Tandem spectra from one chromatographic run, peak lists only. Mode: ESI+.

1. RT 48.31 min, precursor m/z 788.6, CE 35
++ [5-25%]:
469.2, 599.4, 605.5, 769.9, 770.6
+++ [>25%]:
335.2, 504.2, 506.5, 524.3, 626.4

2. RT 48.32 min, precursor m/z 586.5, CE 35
++ [5-25%]:
476.4, 501.4, 512.4, 549.4
+++ [>25%]:
475.3, 493.4, 494.5, 511.4, 567.4, 568.4

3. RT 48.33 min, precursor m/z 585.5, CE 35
++ [5-25%]:
335.3, 473.4, 487.4, 501.3, 511.4, 515.3, 529.4
+++ [>25%]:
475.4, 493.4, 567.4

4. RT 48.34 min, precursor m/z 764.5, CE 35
+ [<5%]:
307.3, 309.4, 337.6, 415.3, 511.5
++ [5-25%]:
335.1, 493.3, 567.4, 729.3
+++ [>25%]:
585.4

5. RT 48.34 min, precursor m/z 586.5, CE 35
++ [5-25%]:
475.3, 476.4, 487.3, 512.4, 549.4
+++ [>25%]:
493.4, 494.4, 511.4, 567.4, 568.4

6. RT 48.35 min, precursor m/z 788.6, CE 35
++ [5-25%]:
335.3, 463.5, 522.3, 558.8, 605.5, 770.4
+++ [>25%]:
504.3, 506.1, 524.4, 626.6

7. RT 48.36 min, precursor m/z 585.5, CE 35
++ [5-25%]:
213.3, 395.3, 473.4, 487.4, 501.4, 549.4
+++ [>25%]:
475.3, 493.4, 511.3, 567.5

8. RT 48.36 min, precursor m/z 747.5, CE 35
+ [<5%]:
359.5
++ [5-25%]:
261.4, 627.6, 651.6, 669.4, 675.6, 693.2
+++ [>25%]:
585.5, 711.4, 729.3

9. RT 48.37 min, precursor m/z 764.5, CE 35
+ [<5%]:
307.3, 475.3, 487.4, 501.4, 511.4
++ [5-25%]:
335.3, 493.4, 567.4, 729.3
+++ [>25%]:
585.4

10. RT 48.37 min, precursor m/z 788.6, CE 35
++ [5-25%]:
307.3, 447.2, 506.3, 580.2, 722.8, 770.6
+++ [>25%]:
504.2, 524.3, 605.6, 626.5

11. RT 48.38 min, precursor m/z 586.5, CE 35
++ [5-25%]:
461.3, 475.4, 476.4, 494.4, 501.4, 511.4, 529.2
+++ [>25%]:
493.4, 567.4, 568.5

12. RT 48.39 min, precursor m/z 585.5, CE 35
++ [5-25%]:
461.2, 475.3, 487.3, 501.4, 511.4, 515.4, 529.4, 549.4
+++ [>25%]:
493.4, 567.4

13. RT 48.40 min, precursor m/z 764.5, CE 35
+ [<5%]:
309.4, 335.2, 493.5, 511.4, 729.5
++ [5-25%]:
307.3, 475.4, 567.5, 728.9
+++ [>25%]:
585.3

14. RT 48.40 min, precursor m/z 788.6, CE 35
++ [5-25%]:
239.2, 335.4, 506.6, 605.4, 615.5, 633.0
+++ [>25%]:
504.3, 524.3, 626.6, 649.8

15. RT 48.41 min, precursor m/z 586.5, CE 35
++ [5-25%]:
476.4, 487.4, 512.4, 529.2
+++ [>25%]:
475.2, 493.4, 494.3, 511.4, 567.3, 568.4

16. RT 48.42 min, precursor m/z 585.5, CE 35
++ [5-25%]:
473.4, 487.5, 489.4, 515.4, 529.4, 549.4
+++ [>25%]:
475.4, 493.4, 511.4, 567.3

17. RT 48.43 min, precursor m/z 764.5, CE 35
+ [<5%]:
511.1, 515.4
++ [5-25%]:
307.2, 309.3, 335.4, 337.4, 493.4, 567.5, 729.2
+++ [>25%]:
585.3

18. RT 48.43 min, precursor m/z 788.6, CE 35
++ [5-25%]:
447.4, 478.5, 506.3, 585.4, 605.0, 769.5, 770.4
+++ [>25%]:
504.1, 524.5, 626.6

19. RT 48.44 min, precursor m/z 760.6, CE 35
++ [5-25%]:
321.3, 357.1, 381.3, 470.3, 496.2, 531.3, 605.6
+++ [>25%]:
478.3, 504.4, 619.5

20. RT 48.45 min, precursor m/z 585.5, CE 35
++ [5-25%]:
337.4, 461.3, 487.4, 501.4, 515.4, 529.5
+++ [>25%]:
475.4, 493.4, 511.3, 567.4

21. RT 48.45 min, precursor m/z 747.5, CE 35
++ [5-25%]:
405.2, 567.5, 583.4, 651.3, 669.1, 675.4, 693.4
+++ [>25%]:
585.4, 711.4, 729.2

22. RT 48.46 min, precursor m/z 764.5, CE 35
+ [<5%]:
267.4, 309.3, 333.2, 447.2
++ [5-25%]:
307.1, 335.2, 493.5, 567.5, 729.3
+++ [>25%]:
585.4

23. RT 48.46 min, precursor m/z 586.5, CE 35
++ [5-25%]:
476.4, 487.3, 501.5, 512.5
+++ [>25%]:
475.3, 493.4, 494.4, 511.4, 567.3, 568.4

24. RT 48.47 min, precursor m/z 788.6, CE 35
++ [5-25%]:
291.2, 329.1, 504.3, 731.3
+++ [>25%]:
506.4, 524.4, 583.7, 615.2, 626.5, 770.2

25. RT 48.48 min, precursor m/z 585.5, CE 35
++ [5-25%]:
213.2, 395.4, 461.4, 487.4, 501.4, 511.4, 515.4
+++ [>25%]:
475.4, 493.4, 567.5

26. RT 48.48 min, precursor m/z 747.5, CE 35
++ [5-25%]:
387.2, 567.3, 583.6, 651.4, 669.2, 675.5, 693.3
+++ [>25%]:
585.4, 711.3, 729.3

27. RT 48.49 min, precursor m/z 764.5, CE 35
+ [<5%]:
468.6, 475.4, 511.5
++ [5-25%]:
305.2, 307.1, 335.2, 493.4, 567.4, 729.3
+++ [>25%]:
585.4

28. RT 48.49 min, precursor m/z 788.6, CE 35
++ [5-25%]:
502.3, 559.4, 644.5, 731.2, 770.3
+++ [>25%]:
474.8, 504.3, 506.6, 524.3, 626.4

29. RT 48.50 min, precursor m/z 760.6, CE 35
++ [5-25%]:
445.5, 455.3, 471.2, 496.4, 522.2, 588.7, 648.6
+++ [>25%]:
478.3, 504.3, 619.5

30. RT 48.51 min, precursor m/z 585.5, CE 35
++ [5-25%]:
213.3, 461.4, 475.4, 487.5, 501.3, 511.5, 515.3, 529.4
+++ [>25%]:
493.3, 567.3

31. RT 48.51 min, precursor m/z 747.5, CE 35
++ [5-25%]:
405.3, 461.3, 567.4, 583.5, 627.3, 675.4, 693.4, 711.3
+++ [>25%]:
585.5, 729.5

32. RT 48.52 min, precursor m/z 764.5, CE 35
++ [5-25%]:
307.3, 309.3, 335.3, 461.4, 475.5, 493.4, 584.8, 729.3
+++ [>25%]:
567.5, 585.5

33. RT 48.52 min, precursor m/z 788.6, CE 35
++ [5-25%]:
335.4, 339.4, 506.4, 538.3, 600.8, 737.4, 770.6
+++ [>25%]:
504.3, 524.2, 626.3

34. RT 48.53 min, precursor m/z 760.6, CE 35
++ [5-25%]:
382.4, 450.6, 508.4, 577.5, 658.4, 742.5
+++ [>25%]:
478.1, 496.2, 504.4, 619.3

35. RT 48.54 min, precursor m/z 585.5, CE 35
++ [5-25%]:
309.3, 335.3, 461.4, 475.4, 487.3, 501.4, 511.4, 529.4
+++ [>25%]:
493.4, 567.4

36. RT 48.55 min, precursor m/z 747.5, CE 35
+ [<5%]:
307.2, 461.4, 583.7, 651.4
++ [5-25%]:
619.7, 675.3, 693.3, 711.3
+++ [>25%]:
585.5, 729.3

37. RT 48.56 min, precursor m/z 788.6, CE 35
++ [5-25%]:
323.3, 522.4, 645.4, 663.3, 770.6
+++ [>25%]:
504.4, 506.4, 507.4, 524.3, 626.5

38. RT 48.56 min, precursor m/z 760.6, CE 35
++ [5-25%]:
282.2, 523.5, 577.2, 598.7, 605.1
+++ [>25%]:
478.3, 496.6, 504.3, 540.3, 619.5

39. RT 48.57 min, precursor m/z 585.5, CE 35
++ [5-25%]:
447.3, 461.3, 475.4, 487.4, 501.4, 511.4, 515.4, 529.5
+++ [>25%]:
493.4, 567.4

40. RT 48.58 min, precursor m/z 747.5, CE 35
++ [5-25%]:
387.4, 517.3, 627.5, 651.6, 665.5, 675.4, 693.3, 711.3
+++ [>25%]:
585.4, 729.4

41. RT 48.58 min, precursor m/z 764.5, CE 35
+ [<5%]:
307.2, 309.2, 489.4, 566.9
++ [5-25%]:
335.2, 475.4, 493.5, 567.5, 729.2
+++ [>25%]:
585.5

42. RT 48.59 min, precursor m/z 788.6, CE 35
++ [5-25%]:
299.3, 463.5, 502.4, 504.3, 599.5, 605.6, 647.2
+++ [>25%]:
506.4, 524.5, 626.6

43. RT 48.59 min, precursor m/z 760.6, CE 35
++ [5-25%]:
335.3, 395.2, 405.2, 498.1, 643.5
+++ [>25%]:
386.3, 478.5, 496.4, 504.3, 619.6

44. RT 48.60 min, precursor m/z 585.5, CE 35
++ [5-25%]:
309.4, 337.3, 475.3, 487.5, 501.4, 511.4, 529.4, 549.5
+++ [>25%]:
493.4, 567.4

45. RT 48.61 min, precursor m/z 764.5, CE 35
+ [<5%]:
241.4, 333.2, 335.3, 337.2, 475.3, 493.3
++ [5-25%]:
487.5, 567.5, 729.3
+++ [>25%]:
585.3

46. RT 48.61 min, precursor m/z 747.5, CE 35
++ [5-25%]:
423.7, 461.2, 493.4, 669.3, 675.4, 693.4, 711.3, 728.7
+++ [>25%]:
585.5, 729.4

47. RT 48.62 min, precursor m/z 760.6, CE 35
++ [5-25%]:
460.1, 471.3, 577.5, 603.6, 680.5, 743.1
+++ [>25%]:
478.4, 496.3, 504.3, 619.5

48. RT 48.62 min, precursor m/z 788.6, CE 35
+++ [>25%]:
347.2, 367.3, 504.2, 506.4, 524.5, 547.2, 603.8, 605.2, 626.4, 770.3

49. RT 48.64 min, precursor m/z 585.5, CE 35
++ [5-25%]:
307.3, 309.4, 335.3, 461.3, 487.4, 501.3, 511.5
+++ [>25%]:
475.3, 493.4, 567.5

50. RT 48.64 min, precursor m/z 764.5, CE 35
+ [<5%]:
309.3, 335.3, 461.4, 501.4, 693.2
++ [5-25%]:
337.4, 493.4, 567.5, 729.3
+++ [>25%]:
585.4

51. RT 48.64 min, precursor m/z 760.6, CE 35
++ [5-25%]:
280.9, 339.2, 431.1, 442.1, 717.3
+++ [>25%]:
478.4, 496.2, 504.4, 522.1, 619.5

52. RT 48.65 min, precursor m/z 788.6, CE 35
++ [5-25%]:
487.2, 504.5, 577.6, 605.7, 665.8, 680.5
+++ [>25%]:
506.5, 524.4, 626.4, 770.4

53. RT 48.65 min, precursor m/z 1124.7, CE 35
+ [<5%]:
863.4, 1067.6
++ [5-25%]:
994.6, 995.6, 1037.6, 1038.6, 1105.6
+++ [>25%]:
1065.6, 1066.6, 1106.6

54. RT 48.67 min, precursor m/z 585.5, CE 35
++ [5-25%]:
461.4, 475.4, 487.3, 501.3, 511.4, 515.3, 529.5, 549.4
+++ [>25%]:
493.3, 567.5

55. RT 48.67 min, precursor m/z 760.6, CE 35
++ [5-25%]:
328.9, 344.6, 445.6, 478.6, 542.2, 577.2
+++ [>25%]:
478.0, 496.5, 504.4, 619.4

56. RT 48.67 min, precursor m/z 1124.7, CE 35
+ [<5%]:
863.5, 1067.5
++ [5-25%]:
994.6, 995.6, 1037.6, 1038.6, 1105.5, 1106.6
+++ [>25%]:
1065.6, 1066.6

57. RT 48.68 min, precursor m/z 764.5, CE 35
+ [<5%]:
307.4, 333.1, 355.1, 475.2
++ [5-25%]:
335.2, 337.6, 511.4, 729.0
+++ [>25%]:
567.4, 585.4

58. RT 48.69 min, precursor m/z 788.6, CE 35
++ [5-25%]:
335.3, 348.5, 603.0, 727.4, 736.2
+++ [>25%]:
504.5, 524.2, 605.2, 626.3, 770.4

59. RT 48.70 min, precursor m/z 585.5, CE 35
++ [5-25%]:
341.3, 379.3, 461.3, 487.4, 501.3, 511.4, 529.4
+++ [>25%]:
475.4, 493.4, 567.4

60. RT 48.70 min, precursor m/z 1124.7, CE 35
+ [<5%]:
1037.6, 1096.5
++ [5-25%]:
994.5, 995.5, 1038.6, 1067.6, 1105.5
+++ [>25%]:
1065.5, 1066.5, 1106.6

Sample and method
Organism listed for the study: Spinacia oleracea
Mass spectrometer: LTQ-FT (Thermo Fisher Scientific)
Sample: cultivar: Nihon; treatment: normal film; organism: Spinacia oleracea; tissue: leaf
Repository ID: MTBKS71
